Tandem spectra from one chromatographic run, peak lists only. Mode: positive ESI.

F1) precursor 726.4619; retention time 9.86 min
m/e	589.472	685.435	686.438	687.438
RelativeIntensity	0.057	1.000	0.401	0.100

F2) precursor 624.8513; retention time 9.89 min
m/e	158.962	200.947	216.894	216.924	218.901	218.924	226.951	331.958	351.969	352.903	393.963	395.977	455.942	475.948	477.989	540.005	557.996	559.014	622.032	623.031
RelativeIntensity	0.075	0.034	0.043	0.172	0.030	0.035	0.200	0.043	0.037	0.038	0.035	0.043	0.032	0.034	0.111	0.149	0.050	0.039	1.000	0.211

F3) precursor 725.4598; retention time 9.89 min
m/e	200.954	226.952	589.481	590.475	685.293	685.436	686.438	687.443
RelativeIntensity	0.033	0.046	0.066	0.030	0.046	1.000	0.423	0.109

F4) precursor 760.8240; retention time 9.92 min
m/e	97.079	101.073	158.964	200.953	216.892	216.922	218.920	226.953	227.958	270.977	294.944	335.203	336.925	352.890	353.907	354.893	362.922	559.509	689.570	690.576	691.537	757.588
RelativeIntensity	0.064	0.075	0.222	0.185	0.091	0.429	0.221	1.000	0.105	0.060	0.079	0.060	0.086	0.097	0.110	0.076	0.116	0.132	0.134	0.082	0.062	0.070

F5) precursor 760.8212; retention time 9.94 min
m/e	158.964	160.032	200.955	216.927	218.916	226.950	286.901	294.897	294.938	295.944	352.884	352.904	354.877	362.936	420.897	422.889	430.927	472.907	689.556	690.566	691.573	692.523
RelativeIntensity	0.155	0.044	0.075	0.507	0.096	1.000	0.045	0.056	0.043	0.061	0.087	0.109	0.066	0.067	0.112	0.050	0.053	0.049	0.155	0.091	0.090	0.043

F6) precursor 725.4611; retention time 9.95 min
m/e	200.947	216.923	226.949	589.476	590.491	685.433	686.315	686.437	687.441
RelativeIntensity	0.038	0.044	0.049	0.053	0.042	1.000	0.038	0.406	0.146

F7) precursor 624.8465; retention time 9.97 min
m/e	158.967	184.964	200.951	216.880	216.926	218.925	226.954	311.292	340.345	352.893	393.976	413.979	475.957	475.981	477.999	540.010	540.974	558.012	622.027	622.919	623.023
RelativeIntensity	0.159	0.032	0.114	0.034	0.306	0.070	0.339	0.047	0.042	0.037	0.052	0.045	0.044	0.048	0.057	0.159	0.040	0.047	1.000	0.035	0.196

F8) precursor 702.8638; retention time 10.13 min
m/e	158.965	226.951	227.960	294.940	362.927	430.904
RelativeIntensity	0.313	1.000	0.047	0.044	0.115	0.033

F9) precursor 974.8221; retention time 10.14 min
m/e	158.963	175.037	195.008	216.926	226.951	227.954	294.939	316.207	362.757	362.861	362.923	364.911	404.912	430.864	430.915	432.814	498.849	498.886	501.906	566.891	634.876	760.831
RelativeIntensity	0.175	0.041	0.042	0.083	1.000	0.038	0.141	0.039	0.043	0.058	0.617	0.039	0.042	0.112	0.518	0.040	0.103	0.140	0.055	0.093	0.052	0.040

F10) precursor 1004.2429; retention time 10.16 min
m/e	158.968	200.948	218.919	226.953	270.978	270.993	294.942	336.912	336.935	352.890	362.925	394.882	404.910	430.906	461.881	472.888	530.870	566.851	702.687	746.867	867.636	1004.251
RelativeIntensity	0.236	0.154	0.075	0.563	0.064	0.083	0.117	0.103	0.092	0.101	0.192	0.084	0.131	0.143	0.055	0.066	0.075	0.055	0.053	0.054	0.054	1.000

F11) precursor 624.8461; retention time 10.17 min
m/e	158.966	200.953	216.923	226.950	267.944	331.936	333.947	352.886	413.976	455.987	477.995	478.987	539.916	539.998	541.013	558.011	621.915	622.034	623.034
RelativeIntensity	0.110	0.067	0.204	0.212	0.036	0.031	0.031	0.035	0.036	0.065	0.074	0.030	0.033	0.196	0.031	0.037	0.050	1.000	0.169

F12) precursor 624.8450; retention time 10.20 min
m/e	158.965	168.016	200.954	216.924	218.916	226.947	286.979	393.970	413.977	455.988	475.997	477.983	478.010	478.951	539.939	540.003	558.014	622.032	623.033
RelativeIntensity	0.157	0.033	0.060	0.187	0.064	0.342	0.040	0.060	0.041	0.043	0.066	0.049	0.045	0.036	0.038	0.208	0.063	1.000	0.261

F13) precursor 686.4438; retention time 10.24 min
m/e	158.969	167.064	218.924	226.945	233.031	344.972	356.086	359.031	360.030	430.091	617.513	618.508	619.513	619.564	686.434
RelativeIntensity	0.059	0.060	0.041	0.119	0.038	0.063	0.058	0.076	0.064	0.088	1.000	0.459	0.161	0.037	0.463

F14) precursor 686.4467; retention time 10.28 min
m/e	158.962	200.950	216.918	218.070	226.957	284.992	295.091	336.920	355.073	355.266	359.027	360.026	429.088	617.429	617.510	618.515	619.457	619.510
RelativeIntensity	0.126	0.083	0.122	0.061	0.198	0.080	0.062	0.085	0.081	0.057	0.154	0.057	0.114	0.280	1.000	0.671	0.087	0.159

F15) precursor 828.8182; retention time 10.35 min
m/e	134.019	135.004	158.966	162.038	200.956	216.926	218.924	226.952	228.965	270.985	284.911	294.942	352.896	354.891	362.916	420.874	422.856	423.951	430.894	488.878	524.978	545.341
RelativeIntensity	0.057	0.057	0.091	0.060	0.068	0.176	0.062	1.000	0.048	0.049	0.082	0.095	0.147	0.078	0.165	0.147	0.051	0.048	0.057	0.065	0.053	0.049

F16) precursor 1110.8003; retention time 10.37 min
m/e	158.966	216.915	226.952	294.940	336.930	362.876	362.925	363.917	404.915	410.802	430.912	498.762	498.912	566.888	634.861	636.888	702.872	770.830	834.596	838.837	894.766
RelativeIntensity	0.201	0.058	1.000	0.124	0.053	0.053	0.400	0.063	0.054	0.057	0.824	0.053	0.221	0.275	0.222	0.056	0.151	0.072	0.057	0.080	0.068

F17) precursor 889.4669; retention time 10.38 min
m/e	113.100	158.933	158.968	172.962	200.955	216.930	226.951	227.952	243.931	270.970	294.943	295.170	310.928	362.928	403.289	416.981	587.460	608.883	617.516	885.663	886.682	887.693
RelativeIntensity	0.041	0.049	0.400	0.032	0.065	0.097	1.000	0.049	0.048	0.035	0.047	0.032	0.031	0.049	0.032	0.042	0.035	0.055	0.066	0.050	0.072	0.191

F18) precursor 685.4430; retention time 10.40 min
m/e	158.932	158.966	216.920	218.928	226.949	243.946	294.903	299.065	305.219	313.254	326.904	359.036	617.511	618.426	618.474	618.523	619.528	620.546	683.573	685.438
RelativeIntensity	0.046	0.110	0.055	0.096	0.255	0.051	0.046	0.067	0.079	0.091	0.079	0.074	0.706	0.046	0.164	0.272	0.048	0.053	0.053	1.000

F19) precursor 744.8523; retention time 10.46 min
m/e	135.001	158.969	200.952	226.950	265.967	269.997	270.975	280.977	336.875	336.924	337.925	378.918	379.912	404.854	404.925	406.941	462.203	472.885	491.342	675.539
RelativeIntensity	0.057	0.187	1.000	0.105	0.036	0.059	0.267	0.036	0.077	0.159	0.055	0.042	0.049	0.048	0.096	0.039	0.038	0.067	0.037	0.034

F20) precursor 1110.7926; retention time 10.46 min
m/e	158.953	200.950	226.954	227.946	270.980	294.940	312.958	362.865	362.928	363.928	430.914	432.924	498.823	498.900	501.987	565.824	566.888	567.898	634.867	702.863	770.856	838.823
RelativeIntensity	0.113	0.153	0.915	0.072	0.100	0.353	0.077	0.087	1.000	0.081	0.823	0.109	0.076	0.402	0.072	0.099	0.447	0.071	0.177	0.302	0.106	0.073

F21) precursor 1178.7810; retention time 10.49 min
m/e	158.964	226.955	243.945	268.959	280.945	294.937	362.928	430.910	431.922	472.910	474.930	498.897	566.887	567.895	634.807	634.870	702.874	770.804	770.852	838.805	838.851	906.830
RelativeIntensity	0.220	0.621	0.095	0.083	0.062	0.146	0.468	1.000	0.074	0.082	0.063	0.218	0.189	0.094	0.076	0.239	0.207	0.092	0.161	0.072	0.072	0.062

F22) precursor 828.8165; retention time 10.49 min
m/e	135.005	158.965	165.124	200.951	216.923	218.893	218.913	226.953	249.122	285.018	294.904	294.946	333.005	352.891	362.901	362.934	404.903	404.938	420.833	420.882	430.896	488.876
RelativeIntensity	0.076	0.082	0.060	0.136	0.618	0.067	0.105	1.000	0.063	0.071	0.072	0.098	0.067	0.252	0.064	0.260	0.077	0.071	0.068	0.240	0.091	0.101

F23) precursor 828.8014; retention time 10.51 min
m/e	158.968	200.906	216.892	216.920	218.901	226.952	227.960	286.917	294.946	336.923	339.969	352.867	352.896	354.890	354.978	362.919	375.282	404.917	420.832	420.873	472.903	488.860
RelativeIntensity	0.357	0.053	0.167	0.318	0.110	1.000	0.087	0.065	0.123	0.083	0.059	0.090	0.266	0.053	0.064	0.256	0.059	0.086	0.067	0.145	0.072	0.058

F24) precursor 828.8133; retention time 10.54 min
m/e	134.021	158.967	200.955	216.924	218.920	226.880	226.901	226.950	227.951	284.914	294.936	336.930	352.902	362.870	362.925	406.951	420.885	422.862	422.907	430.901	472.883	566.880
RelativeIntensity	0.038	0.176	0.155	0.233	0.101	0.036	0.055	1.000	0.039	0.036	0.107	0.062	0.106	0.047	0.087	0.044	0.129	0.048	0.038	0.075	0.035	0.033

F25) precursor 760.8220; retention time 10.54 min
m/e	158.965	200.949	216.923	218.916	226.951	234.911	254.976	284.994	286.867	294.937	298.021	330.944	336.932	352.898	354.885	362.913	404.863	430.885	484.966	540.900	550.490	758.377
RelativeIntensity	0.317	0.258	0.373	0.104	1.000	0.078	0.052	0.054	0.057	0.122	0.050	0.057	0.114	0.229	0.063	0.088	0.052	0.054	0.048	0.063	0.048	0.052

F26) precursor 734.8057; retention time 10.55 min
m/e	135.000	158.963	176.056	184.074	190.929	200.941	216.927	226.905	226.950	227.945	243.953	270.976	294.915	325.909	336.926	353.784	362.915	441.278	691.514
RelativeIntensity	0.045	0.191	0.062	0.049	0.050	0.102	0.053	0.049	1.000	0.071	0.047	0.107	0.039	0.045	0.097	0.044	0.123	0.052	0.041

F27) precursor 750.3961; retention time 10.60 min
m/e	122.011	135.007	148.038	158.966	200.919	204.993	216.921	226.953	244.969	270.935	270.974	342.969	413.028	618.510	709.229	709.377	710.379	711.228	711.375	712.377	713.386	750.406
RelativeIntensity	0.038	0.121	0.035	0.059	0.032	0.036	0.072	0.472	0.035	0.041	0.073	0.033	0.031	0.035	0.076	1.000	0.481	0.033	0.574	0.160	0.041	0.060

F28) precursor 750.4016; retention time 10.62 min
m/e	135.003	158.965	159.967	200.948	204.063	216.914	226.951	270.958	270.986	294.943	342.853	362.909	492.342	709.329	709.380	710.250	710.387	711.164	711.377	712.355	712.402	748.583
RelativeIntensity	0.078	0.133	0.049	0.052	0.041	0.079	0.271	0.058	0.174	0.044	0.044	0.078	0.044	0.393	1.000	0.041	0.516	0.043	0.467	0.103	0.142	0.056

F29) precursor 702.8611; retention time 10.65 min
m/e	158.964	226.951	294.933	362.927	430.906
RelativeIntensity	0.281	1.000	0.037	0.116	0.035

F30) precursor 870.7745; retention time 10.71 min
m/e	135.008	158.966	200.953	226.949	227.950	243.098	243.942	326.900	333.239	352.891	362.867	362.915	430.906	470.990	472.905	488.882	546.832	566.858	598.855	613.514	868.744	870.778
RelativeIntensity	0.045	0.141	0.091	1.000	0.056	0.042	0.066	0.047	0.042	0.045	0.044	0.260	0.241	0.044	0.054	0.051	0.042	0.044	0.051	0.050	0.065	0.078

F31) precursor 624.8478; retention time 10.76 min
m/e	105.005	158.967	200.944	216.875	216.922	218.919	226.953	289.954	311.285	331.946	393.970	415.957	455.992	456.980	457.948	475.997	477.982	540.012	542.005	558.013	622.028	623.030
RelativeIntensity	0.032	0.102	0.103	0.032	0.099	0.063	0.195	0.032	0.038	0.059	0.042	0.034	0.034	0.046	0.032	0.068	0.061	0.134	0.030	0.067	1.000	0.150

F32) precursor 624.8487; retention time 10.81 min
m/e	135.007	158.963	200.944	216.923	217.926	218.915	226.956	294.931	329.958	336.937	352.893	393.972	413.971	415.973	456.000	475.992	477.993	540.007	541.007	558.008	622.027	623.039
RelativeIntensity	0.036	0.114	0.053	0.130	0.041	0.112	0.284	0.041	0.051	0.036	0.045	0.088	0.058	0.034	0.045	0.035	0.061	0.181	0.048	0.093	1.000	0.298

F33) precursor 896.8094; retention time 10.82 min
m/e	135.115	158.935	158.955	200.950	216.917	218.919	226.951	270.950	294.937	336.919	352.896	354.899	362.924	404.933	420.861	420.888	422.878	430.913	488.870	498.882	556.857	893.759
RelativeIntensity	0.052	0.059	0.153	0.112	0.206	0.086	1.000	0.054	0.120	0.122	0.111	0.146	0.150	0.092	0.064	0.076	0.120	0.138	0.062	0.054	0.093	0.053

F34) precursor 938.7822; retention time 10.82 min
m/e	158.961	200.953	218.913	226.952	227.957	228.950	256.951	270.971	294.931	336.924	362.932	430.906	432.884	462.849	463.016	464.913	498.910	566.861	867.728	868.763	869.753	934.785
RelativeIntensity	0.060	0.068	0.052	1.000	0.037	0.053	0.039	0.048	0.061	0.091	0.247	0.180	0.039	0.040	0.040	0.067	0.101	0.040	0.037	0.047	0.098	0.037

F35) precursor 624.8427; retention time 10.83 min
m/e	135.004	158.956	200.948	216.921	226.948	269.936	274.935	289.941	331.962	351.953	353.958	475.988	477.980	540.009	558.023	622.031	622.933	623.036
RelativeIntensity	0.030	0.068	0.103	0.189	0.183	0.032	0.032	0.040	0.045	0.056	0.046	0.091	0.042	0.252	0.039	1.000	0.033	0.202

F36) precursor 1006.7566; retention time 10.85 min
m/e	158.968	176.071	200.952	226.954	270.988	294.936	352.903	362.924	378.921	394.882	404.896	430.854	430.908	447.878	465.212	498.891	515.877	531.999	532.869	566.880	571.813	838.854
RelativeIntensity	0.202	0.081	0.178	1.000	0.064	0.120	0.063	0.398	0.068	0.071	0.093	0.076	0.549	0.081	0.082	0.109	0.071	0.076	0.068	0.100	0.061	0.073

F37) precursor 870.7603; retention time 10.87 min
m/e	158.937	158.964	200.948	226.915	226.952	227.956	267.122	270.987	294.915	294.941	298.031	326.914	328.908	362.936	396.937	430.921	507.831	566.883	613.514	624.854	838.852	870.749
RelativeIntensity	0.051	0.236	0.082	0.130	1.000	0.068	0.053	0.072	0.062	0.131	0.066	0.060	0.049	0.226	0.088	0.177	0.042	0.044	0.054	0.045	0.044	0.159

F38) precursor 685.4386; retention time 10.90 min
m/e	134.020	158.966	200.956	226.960	236.884	239.968	244.984	352.771	353.912	362.924	410.907	619.523	620.526	685.433
RelativeIntensity	0.087	0.085	0.164	0.139	0.070	0.064	0.058	0.053	0.059	0.086	0.056	0.139	0.074	1.000

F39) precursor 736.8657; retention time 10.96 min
m/e	158.963	162.057	200.944	215.096	226.879	226.948	227.956	228.958	229.945	270.970	294.938	313.032	329.097	362.832	362.873	362.922	430.896	498.900	566.889	671.570	733.552	734.615
RelativeIntensity	0.117	0.041	0.116	0.036	0.057	1.000	0.046	0.072	0.037	0.047	0.215	0.038	0.042	0.039	0.051	0.299	0.068	0.062	0.052	0.113	0.068	0.042

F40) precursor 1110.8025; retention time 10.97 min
m/e	158.960	200.947	216.924	226.952	294.905	294.942	336.930	362.872	362.926	430.920	498.891	566.785	566.879	568.898	634.757	634.872	702.722	702.811	702.869	770.844	906.847	976.000
RelativeIntensity	0.147	0.072	0.092	0.874	0.100	0.172	0.070	0.071	0.858	1.000	0.309	0.074	0.410	0.055	0.056	0.339	0.064	0.099	0.176	0.101	0.060	0.056

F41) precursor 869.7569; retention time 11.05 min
m/e	132.988	158.967	161.123	174.966	216.928	226.908	226.951	256.959	263.091	270.945	294.884	294.939	336.923	353.300	362.914	390.958	430.898	465.924	498.906	559.473	597.025	869.750
RelativeIntensity	0.066	0.188	0.060	0.056	0.064	0.102	1.000	0.060	0.060	0.057	0.058	0.132	0.081	0.060	0.149	0.074	0.126	0.062	0.066	0.070	0.060	0.538

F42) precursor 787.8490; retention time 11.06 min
m/e	107.967	158.969	176.055	184.068	200.920	200.954	201.993	226.952	243.943	254.986	265.098	294.937	310.916	311.933	312.040	362.916	430.888	447.897	718.609
RelativeIntensity	0.107	0.219	0.071	0.070	0.062	0.184	0.060	1.000	0.169	0.054	0.059	0.061	0.055	0.073	0.074	0.110	0.058	0.088	0.054

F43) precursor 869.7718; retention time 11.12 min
m/e	158.963	200.950	226.952	227.956	256.913	256.950	285.221	292.965	294.938	308.902	336.906	352.881	362.930	420.902	430.888	430.915	459.900	460.872	465.216	498.876	566.892	867.652
RelativeIntensity	0.098	0.047	1.000	0.107	0.042	0.050	0.048	0.051	0.103	0.042	0.073	0.045	0.302	0.047	0.151	0.169	0.042	0.044	0.042	0.059	0.048	0.060

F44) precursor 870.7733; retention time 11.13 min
m/e	135.002	158.964	175.022	200.928	207.138	226.953	227.958	294.927	309.018	327.230	362.915	390.978	392.027	430.910	459.934	465.215	498.888	566.881	587.498	867.698	868.621	870.768
RelativeIntensity	0.039	0.280	0.057	0.043	0.039	1.000	0.034	0.082	0.033	0.035	0.210	0.038	0.038	0.119	0.039	0.065	0.048	0.069	0.069	0.057	0.036	0.188

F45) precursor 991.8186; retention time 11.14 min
m/e	158.957	226.953	243.941	294.913	298.019	312.041	322.964	362.882	362.931	378.918	379.917	404.903	404.933	420.882	430.914	447.912	459.278	498.892	585.933
RelativeIntensity	0.108	1.000	0.095	0.053	0.063	0.139	0.055	0.065	0.225	0.074	0.095	0.053	0.055	0.052	0.156	0.161	0.052	0.081	0.055

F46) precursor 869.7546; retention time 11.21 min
m/e	158.962	200.953	226.953	227.933	256.952	265.962	294.929	299.245	362.880	362.928	430.825	430.875	430.911	498.905	532.842	585.364	599.035	634.887	869.753
RelativeIntensity	0.134	0.109	1.000	0.052	0.050	0.083	0.132	0.073	0.054	0.328	0.046	0.056	0.166	0.050	0.052	0.045	0.053	0.051	0.371

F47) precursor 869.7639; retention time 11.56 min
m/e	158.973	200.951	226.954	294.943	362.874	362.927	430.888	430.921	459.831	498.909	566.845	869.757
RelativeIntensity	0.087	0.077	1.000	0.052	0.059	0.157	0.075	0.129	0.040	0.047	0.047	0.173

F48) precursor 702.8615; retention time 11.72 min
m/e	158.963	226.950	227.949	294.943	362.926	430.907
RelativeIntensity	0.245	1.000	0.034	0.034	0.108	0.044

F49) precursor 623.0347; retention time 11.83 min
m/e	132.984	135.004	158.962	198.956	208.950	226.953	274.937	311.285	311.954	332.937	340.346	393.957	411.985	413.986	414.964	415.944	455.982	477.999	540.001	541.026	558.000	623.028
RelativeIntensity	0.163	0.192	0.272	0.176	0.163	0.224	0.185	0.181	0.189	0.187	0.237	0.248	0.172	0.370	0.298	0.266	0.379	0.285	1.000	0.194	0.593	0.723

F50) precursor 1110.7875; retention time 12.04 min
m/e	158.964	226.951	227.958	294.938	362.930	363.922	430.866	430.908	431.920	498.873	498.904	501.978	566.842	566.884	634.877	702.840	702.871	770.848	771.841	772.885	838.855	882.748
RelativeIntensity	0.245	1.000	0.137	0.207	0.483	0.080	0.120	0.648	0.069	0.173	0.276	0.055	0.098	0.201	0.206	0.117	0.109	0.048	0.048	0.056	0.056	0.057

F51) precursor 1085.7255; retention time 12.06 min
m/e	158.963	200.951	226.893	226.949	231.065	265.958	336.928	338.981	362.919	362.938	363.930	404.908	406.955	430.927	472.891	474.940	515.898	542.896	583.870	608.882	676.863	881.757
RelativeIntensity	0.448	0.095	0.070	1.000	0.058	0.063	0.114	0.067	0.076	0.082	0.065	0.103	0.064	0.064	0.108	0.064	0.065	0.055	0.057	0.055	0.056	0.056

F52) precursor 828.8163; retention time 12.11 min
m/e	158.955	160.039	200.910	200.949	216.927	218.922	226.951	243.937	270.984	294.935	336.934	352.892	362.904	404.917	420.873	422.835	422.874	472.892	490.853
RelativeIntensity	0.077	0.052	0.056	0.282	0.213	0.075	1.000	0.054	0.081	0.122	0.072	0.075	0.087	0.047	0.081	0.050	0.061	0.047	0.050

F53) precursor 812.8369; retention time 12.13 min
m/e	135.006	158.963	184.077	200.911	200.951	216.922	226.952	243.921	243.946	266.959	268.937	270.947	270.983	289.963	294.938	298.031	336.921	362.922	404.908	472.887	544.277	809.620
RelativeIntensity	0.057	0.155	0.205	0.088	1.000	0.182	0.341	0.090	0.064	0.090	0.076	0.055	0.100	0.056	0.090	0.063	0.339	0.093	0.095	0.093	0.072	0.058

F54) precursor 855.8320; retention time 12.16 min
m/e	107.966	158.962	163.152	175.948	184.074	200.953	216.921	226.951	243.940	294.942	310.927	311.922	352.894	362.929	378.908	379.915	430.923	446.908	447.911	515.896	573.487	577.531
RelativeIntensity	0.096	0.142	0.059	0.068	0.144	0.319	0.085	1.000	0.232	0.098	0.282	0.064	0.066	0.257	0.151	0.238	0.160	0.104	0.142	0.064	0.070	0.062

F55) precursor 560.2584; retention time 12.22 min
m/e	158.966	160.952	176.976	200.951	216.887	216.923	218.923	221.928	226.954	227.951	228.952	245.916	286.903	289.909	294.936	352.890	354.895	357.154	420.784	420.883	430.871	560.260
RelativeIntensity	0.358	0.026	0.057	0.047	0.058	0.275	0.230	0.038	0.699	0.032	0.029	0.031	0.032	0.029	0.038	0.068	0.034	0.027	0.030	0.035	0.028	1.000

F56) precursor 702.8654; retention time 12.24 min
m/e	158.965	226.952	227.954	294.938	362.927	430.916
RelativeIntensity	0.182	1.000	0.042	0.051	0.110	0.048

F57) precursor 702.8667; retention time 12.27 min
m/e	158.965	226.952	227.957	294.939	362.926	430.907
RelativeIntensity	0.209	1.000	0.043	0.039	0.120	0.046

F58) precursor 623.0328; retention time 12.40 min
m/e	168.004	204.976	248.982	289.937	291.936	292.922	331.956	351.962	353.951	393.970	395.959	413.980	415.970	455.986	457.985	475.992	477.986	478.969	540.005	541.007	558.016	623.035
RelativeIntensity	0.077	0.074	0.062	0.087	0.059	0.058	0.117	0.058	0.061	0.214	0.067	0.136	0.113	0.172	0.072	0.222	0.345	0.060	0.956	0.128	0.315	1.000

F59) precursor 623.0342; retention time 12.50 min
m/e	125.994	269.940	287.944	289.945	290.930	331.953	351.960	353.955	373.968	393.970	395.964	413.976	415.970	416.958	455.986	457.982	475.995	477.990	540.002	541.008	558.017	623.034
RelativeIntensity	0.054	0.056	0.052	0.102	0.060	0.155	0.102	0.054	0.052	0.258	0.055	0.189	0.155	0.047	0.214	0.075	0.269	0.395	1.000	0.131	0.333	0.807

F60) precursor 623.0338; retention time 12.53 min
m/e	269.936	274.932	287.952	289.945	290.933	329.957	331.955	351.957	373.965	393.966	395.967	413.978	415.975	455.988	457.976	475.993	477.989	478.991	540.006	541.006	558.019	623.030
RelativeIntensity	0.056	0.051	0.065	0.094	0.055	0.060	0.150	0.090	0.051	0.241	0.054	0.165	0.143	0.199	0.057	0.241	0.321	0.057	1.000	0.132	0.341	0.842

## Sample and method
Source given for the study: animalia
MS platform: maXis
Preparation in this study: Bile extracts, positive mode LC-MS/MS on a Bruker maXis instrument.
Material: bile
Method: positive mode LC-MS/MS, maXis
Title: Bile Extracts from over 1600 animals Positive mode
